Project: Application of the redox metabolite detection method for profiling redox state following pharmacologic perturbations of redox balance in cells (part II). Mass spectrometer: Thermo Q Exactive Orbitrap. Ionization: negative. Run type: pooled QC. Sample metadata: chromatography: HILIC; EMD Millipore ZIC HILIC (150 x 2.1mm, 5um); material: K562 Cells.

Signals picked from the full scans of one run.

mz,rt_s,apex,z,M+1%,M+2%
289.923,133,2.2e5,-,-,-
561.971,133,1.1e5,-,-,-
269.140,133,6.8e4,-,-,-
350.119,134,7.2e5,1,25,-
254.698,134,5.0e5,-,-,-
372.157,134,3.0e5,1,14,-
464.302,134,2.9e5,1,34,-
157.087,134,2.6e5,-,-,-
174.056,134,2.6e5,-,-,-
557.083,134,2.2e5,1,23,-
275.964,134,2.2e5,-,-,-
154.087,134,2.0e5,-,-,-
183.103,134,1.8e5,-,-,-
263.576,134,1.7e5,-,-,-
378.242,134,1.7e5,1,9,-
185.987,134,1.6e5,-,-,-
179.035,134,1.5e5,-,-,-
429.629,134,1.4e5,2,80,-
349.087,134,1.3e5,-,-,-
111.045,134,1.1e5,-,-,-
273.171,134,1.0e5,-,-,-
235.134,134,1.0e5,-,-,-
499.954,134,9.6e4,-,-,-
381.124,134,9.5e4,-,-,-
224.020,134,9.2e4,-,-,-
318.986,134,8.4e4,-,-,-
245.933,134,8.3e4,-,-,-
867.564,134,8.2e4,-,-,-
317.103,134,7.8e4,-,-,-
247.931,134,7.4e4,-,-,-
271.155,134,7.2e4,-,-,-
243.124,134,6.9e4,-,-,-
237.134,134,6.9e4,-,-,-
261.150,134,6.4e4,-,-,-
88.063,134,6.2e4,-,-,-
501.665,134,5.9e4,2,81,-
241.108,134,5.6e4,-,-,-
245.130,135,5.9e5,1,15,-
236.039,135,1.3e5,-,-,-
272.141,135,9.3e4,-,-,-
408.124,135,9.1e4,-,-,-
301.158,135,6.9e4,-,-,-
236.093,136,7.2e5,1,10,-
129.051,136,3.6e5,-,-,-
207.012,136,2.8e5,-,-,-
129.049,136,1.8e5,-,-,-
168.082,136,1.5e5,-,-,-
238.128,136,1.4e5,-,-,-
169.087,136,1.2e5,-,-,-
167.048,136,1.2e5,-,-,-
149.061,136,9.5e4,-,-,-
241.145,136,8.4e4,-,-,-
127.077,136,7.5e4,-,-,-
548.147,136,7.0e4,-,-,-
98.025,136,7.0e4,-,-,-
283.256,136,6.9e4,-,-,-
331.188,136,6.8e4,-,-,-
273.126,136,6.6e4,-,-,-
319.119,136,6.4e4,-,-,-
531.086,136,6.1e4,-,-,-
371.067,136,5.7e4,-,-,-
270.044,136,5.6e4,-,-,-
452.096,137,5.4e5,1,24,8
239.056,137,2.2e5,-,-,-
261.134,137,1.0e5,-,-,-
309.102,137,9.0e4,-,-,-
182.046,138,1.0e6,1,11,-
169.098,138,2.9e5,-,-,-
236.002,138,1.7e5,-,-,-
192.013,138,1.6e5,-,-,-
297.047,138,1.4e5,-,-,-
138.056,138,1.2e5,-,-,-
843.565,138,1.1e5,-,-,-
184.098,138,9.7e4,-,-,-
279.992,138,9.0e4,-,-,-
166.051,138,6.2e4,-,-,-
94.068,138,5.8e4,-,-,-
336.996,138,5.6e4,-,-,-
141.983,140,9.1e5,-,-,-
197.012,140,3.4e5,-,-,-
143.980,140,3.0e5,-,-,-
94.993,140,1.9e5,-,-,-
117.929,140,1.6e5,-,-,-
101.024,140,9.6e4,-,-,-
262.974,140,6.3e4,-,-,-
460.331,140,5.8e4,-,-,-
126.996,142,2.0e5,-,-,-
156.983,142,1.0e5,-,-,-
203.112,142,9.8e4,-,-,-
144.111,142,9.8e4,-,-,-
779.569,142,9.2e4,-,-,-
746.516,142,8.3e4,-,-,-
88.004,142,7.5e4,-,-,-
239.968,142,7.0e4,-,-,-
331.000,142,6.8e4,-,-,-
695.469,142,6.5e4,-,-,-
240.060,142,6.3e4,-,-,-
236.125,142,6.2e4,-,-,-
93.035,144,1.6e5,-,-,-
213.964,144,1.6e5,-,-,-
138.015,144,1.5e5,-,-,-
135.057,144,1.4e5,-,-,-
423.966,144,1.2e5,-,-,-
128.035,144,1.1e5,-,-,-
209.990,144,1.0e5,-,-,-
834.590,144,7.9e4,-,-,-
110.000,144,7.2e4,-,-,-
178.984,147,1.8e5,-,-,-
203.002,147,1.5e5,-,-,-
122.007,147,9.2e4,-,-,-
701.537,147,8.8e4,-,-,-
145.051,147,7.8e4,-,-,-
221.155,147,7.4e4,-,-,-
257.896,147,7.0e4,-,-,-
267.233,147,6.7e4,-,-,-
139.023,147,6.3e4,-,-,-
172.991,149,7.7e5,-,-,-
870.591,149,9.0e4,-,-,-
761.551,149,8.0e4,-,-,-
807.564,149,6.2e4,-,-,-
123.902,149,6.2e4,-,-,-
223.077,149,5.8e4,-,-,-
151.040,151,6.1e5,-,-,-
195.066,151,4.0e5,-,-,-
149.000,151,3.8e5,-,-,-
179.000,151,2.6e5,-,-,-
125.024,151,1.0e5,-,-,-
225.077,151,8.6e4,-,-,-
105.936,151,7.6e4,-,-,-
759.579,151,6.8e4,-,-,-
869.580,151,6.7e4,-,-,-
528.163,151,6.7e4,-,-,-
159.066,151,6.6e4,-,-,-
133.087,151,6.4e4,-,-,-
259.894,151,6.2e4,-,-,-
206.082,153,2.9e5,1,12,-
178.983,153,2.4e5,-,-,-
129.092,153,2.2e5,-,-,-
227.140,153,1.1e5,-,-,-
90.971,153,9.9e4,-,-,-
180.999,153,8.0e4,-,-,-
248.973,153,7.9e4,-,-,-
155.000,153,6.6e4,-,-,-
164.036,153,6.4e4,-,-,-
746.516,153,5.8e4,-,-,-
134.047,155,8.2e5,-,-,-
171.012,155,3.1e5,-,-,-
181.991,155,1.7e5,-,-,-
148.988,155,1.5e5,-,-,-
74.991,155,1.3e5,-,-,-
182.082,155,1.3e5,-,-,-
549.951,155,1.2e5,1,34,-
220.019,155,1.2e5,-,-,-
185.155,155,1.2e5,-,-,-
149.992,155,9.8e4,-,-,-
92.022,155,9.5e4,-,-,-
138.986,155,8.3e4,-,-,-
97.983,155,7.7e4,-,-,-
199.098,155,7.0e4,-,-,-
236.125,155,6.4e4,-,-,-
200.174,155,5.9e4,-,-,-
490.882,156,1.2e5,1,9,-
178.984,157,2.6e5,-,-,-
165.993,157,1.3e5,-,-,-
381.982,157,1.1e5,1,10,-
514.159,157,1.0e5,-,-,-
207.139,157,8.5e4,-,-,-
389.987,157,8.5e4,-,-,-
122.033,157,6.1e4,-,-,-
172.098,157,5.9e4,-,-,-
872.607,157,5.7e4,-,-,-
131.071,159,3.0e5,-,-,-
74.025,159,1.9e5,-,-,-
165.056,159,1.9e5,-,-,-
239.060,159,1.0e5,-,-,-
96.970,159,1.0e5,-,-,-
153.979,159,9.1e4,-,-,-
253.145,159,6.6e4,-,-,-
221.082,159,6.4e4,-,-,-
393.042,159,5.9e4,1,10,-
163.113,159,5.7e4,-,-,-
212.075,159,5.6e4,-,-,-
116.929,162,9.2e5,-,-,-
171.066,162,1.4e5,-,-,-
158.127,162,1.2e5,-,-,-
241.120,162,8.9e4,-,-,-
214.049,162,8.6e4,-,-,-
166.985,162,8.4e4,-,-,-
211.134,162,7.4e4,-,-,-
169.124,162,6.5e4,-,-,-
834.590,162,6.5e4,-,-,-
745.562,162,6.0e4,-,-,-
236.125,162,5.8e4,-,-,-
178.929,162,5.6e4,-,-,-
122.995,164,3.9e5,-,-,-
513.155,164,3.6e5,-,-,-
179.000,164,2.7e5,-,-,-
122.007,164,1.9e5,-,-,-
149.000,164,1.7e5,-,-,-
134.895,164,1.3e5,-,-,-
221.946,164,9.8e4,-,-,-
224.987,164,8.5e4,-,-,-
126.905,164,7.7e4,-,-,-
248.973,164,7.5e4,-,-,-
429.023,164,6.5e4,-,-,-
223.073,164,6.1e4,-,-,-
242.221,164,5.7e4,-,-,-
254.041,164,5.6e4,-,-,-
126.012,166,8.4e5,1,8,30
158.082,166,5.5e5,-,-,-
296.083,166,2.9e5,1,17,-
179.992,166,2.4e5,-,-,-
520.072,166,1.5e5,1,20,-
426.938,166,1.3e5,-,-,-
135.045,166,1.1e5,-,-,-
151.001,166,8.2e4,-,-,-
159.103,166,7.4e4,-,-,-
139.023,166,6.8e4,-,-,-
318.065,166,6.7e4,-,-,-
253.062,166,6.2e4,-,-,-
238.109,166,6.1e4,-,-,-
220.065,168,3.7e5,1,11,-
195.004,168,3.2e5,-,-,-
178.984,168,2.4e5,-,-,-
242.013,168,9.7e4,-,-,-
137.036,168,9.7e4,-,-,-
110.000,168,8.3e4,-,-,-
335.947,168,8.2e4,-,-,-
434.071,168,7.4e4,-,-,-
380.065,168,6.6e4,-,-,-
199.098,168,5.7e4,-,-,-
194.011,170,5.9e5,-,-,-
312.172,170,1.6e5,1,15,-
144.030,170,1.5e5,-,-,-
213.186,170,1.2e5,-,-,-
84.009,170,1.1e5,-,-,-
235.134,170,9.3e4,-,-,-
166.023,170,8.4e4,-,-,-
152.035,170,8.1e4,-,-,-
444.055,170,7.0e4,-,-,-
122.003,172,5.3e5,-,-,-
209.046,172,1.6e5,-,-,-
149.994,172,1.6e5,-,-,-
262.975,172,1.4e5,-,-,-
306.965,172,1.4e5,1,4,26
220.147,172,9.9e4,-,-,-
149.097,172,6.5e4,-,-,-
722.516,172,6.2e4,-,-,-
397.948,174,2.1e5,-,-,-
400.164,174,6.2e4,1,17,-
407.002,175,1.5e5,1,23,-
156.067,175,1.3e5,-,-,-
122.968,175,1.3e5,-,-,-
121.983,175,1.2e5,-,-,-
185.082,175,9.1e4,-,-,-
348.978,175,8.5e4,-,-,-
97.983,175,7.4e4,-,-,-
88.004,175,7.0e4,-,-,-
194.049,175,6.1e4,-,-,-
224.083,175,6.1e4,-,-,-
254.221,175,5.7e4,-,-,-
196.985,175,5.6e4,-,-,-
161.989,177,8.4e5,-,-,-
134.061,177,4.4e5,-,-,-
188.986,177,4.0e5,-,-,-
188.093,177,3.4e5,-,-,-
423.124,177,1.0e5,-,-,-
132.930,177,9.1e4,-,-,-
200.033,177,8.2e4,-,-,-
196.025,177,6.7e4,-,-,-
192.013,177,6.6e4,-,-,-
244.946,177,6.1e4,-,-,-
139.023,177,5.9e4,-,-,-
468.954,179,5.9e5,1,22,8
224.978,179,4.2e5,1,8,-
150.002,179,3.3e5,-,-,-
170.995,179,3.1e5,-,-,-
125.036,179,1.9e5,-,-,-
130.931,179,1.7e5,-,-,-
133.995,179,1.7e5,-,-,-
154.087,179,1.7e5,-,-,-
148.988,179,1.6e5,-,-,-
149.000,179,1.5e5,-,-,-
465.073,179,1.5e5,1,6,-
95.980,179,1.0e5,-,-,-
273.092,179,1.0e5,-,-,-
185.118,179,9.4e4,-,-,-
133.087,179,9.4e4,-,-,-
224.986,179,9.3e4,-,-,-
144.111,179,8.9e4,-,-,-
201.113,179,8.9e4,-,-,-
144.046,179,8.2e4,-,-,-
424.023,179,7.5e4,-,-,-
157.051,179,6.9e4,-,-,-
199.134,179,6.5e4,-,-,-
254.698,179,6.5e4,-,-,-
121.998,179,6.4e4,-,-,-
167.989,179,6.2e4,-,-,-
169.124,179,5.9e4,-,-,-
328.152,181,2.7e5,-,-,-
188.035,181,1.8e5,-,-,-
177.092,181,1.5e5,-,-,-
148.024,181,1.2e5,-,-,-
87.009,181,1.1e5,-,-,-
442.933,181,1.0e5,1,24,-
167.058,181,1.0e5,-,-,-
481.068,181,9.1e4,-,-,-
162.993,181,8.8e4,-,-,-
159.066,181,7.6e4,-,-,-
248.973,181,7.4e4,-,-,-
152.035,181,6.5e4,-,-,-
111.020,181,6.2e4,-,-,-
239.129,181,5.7e4,-,-,-
200.166,181,5.7e4,-,-,-
147.030,181,5.7e4,-,-,-
255.051,182,6.5e4,-,-,-
165.078,183,1.1e5,-,-,-
245.093,183,8.3e4,-,-,-
324.949,183,5.8e4,-,-,-
275.980,183,5.6e4,-,-,-
366.970,184,2.7e5,-,-,-
244.155,184,5.8e4,-,-,-
284.957,185,1.3e5,-,-,-
415.007,185,1.1e5,-,-,-
143.916,185,9.9e4,-,-,-
127.077,185,8.0e4,-,-,-
371.017,186,5.7e4,-,-,-
100.986,187,3.1e5,-,-,-
342.599,187,2.6e5,-,-,-
165.997,187,1.5e5,-,-,-
111.009,187,1.3e5,-,-,-
521.992,187,1.1e5,-,-,-
102.056,187,9.1e4,-,-,-
324.905,187,8.4e4,-,-,-
492.876,187,7.7e4,-,-,-
598.213,187,6.5e4,-,-,-
298.003,189,6.3e4,-,-,-
117.056,190,6.0e5,-,-,-
686.208,190,1.7e5,-,-,-
379.144,190,9.8e4,1,31,-
105.022,190,7.3e4,-,-,-
804.581,190,7.0e4,-,-,-
224.083,190,6.3e4,-,-,-
533.974,190,6.2e4,-,-,-
99.009,190,6.1e4,-,-,-
415.024,191,1.3e5,1,26,-
322.908,192,9.8e5,-,-,-
176.021,192,9.7e5,2,19,-
375.032,192,6.2e5,1,23,3
448.966,192,6.0e5,1,22,-
729.091,192,2.5e5,1,58,-
288.109,192,1.6e5,-,-,-
267.124,192,1.6e5,-,-,-
134.895,192,1.6e5,-,-,-
219.969,192,1.0e5,-,-,-
564.139,192,9.3e4,-,-,-
198.990,192,9.3e4,-,-,-
123.902,192,8.3e4,-,-,-
88.264,192,6.8e4,-,-,-
98.025,192,6.6e4,-,-,-
267.233,192,6.3e4,-,-,-
320.101,192,6.2e4,-,-,-
241.145,192,6.1e4,-,-,-
199.983,192,5.8e4,-,-,-
350.976,192,5.8e4,-,-,-
222.971,192,5.7e4,-,-,-
176.039,194,8.2e5,-,-,-
223.985,194,8.0e5,1,8,-
381.970,194,7.1e5,1,13,13
127.030,194,3.3e5,-,-,-
558.836,194,2.1e5,1,35,28
599.021,194,1.7e5,-,-,-
133.058,194,1.4e5,-,-,-
365.082,194,7.3e4,-,-,-
113.061,194,6.4e4,-,-,-
137.025,194,6.2e4,-,-,-
152.971,196,8.5e5,-,-,-
151.964,196,5.9e5,-,-,-
480.891,196,2.7e5,1,14,12
179.001,196,2.7e5,-,-,-
168.966,196,2.7e5,-,-,-
232.119,196,1.3e5,-,-,-
262.919,196,1.0e5,-,-,-
78.011,196,9.8e4,-,-,-
103.999,196,7.7e4,-,-,-
153.959,196,6.9e4,-,-,-
130.016,196,6.8e4,-,-,-
378.989,196,6.7e4,-,-,-
323.089,196,6.1e4,-,-,-
440.945,196,6.0e4,-,-,-
685.205,198,5.0e5,-,-,-
396.999,198,4.2e5,-,-,-
144.067,198,2.3e5,-,-,-
80.965,198,1.9e5,-,-,-
189.068,198,1.9e5,-,-,-
264.161,198,1.5e5,1,27,-
490.882,198,1.4e5,-,-,-
177.997,198,1.3e5,-,-,-
151.993,198,9.9e4,-,-,-
162.993,198,8.4e4,-,-,-
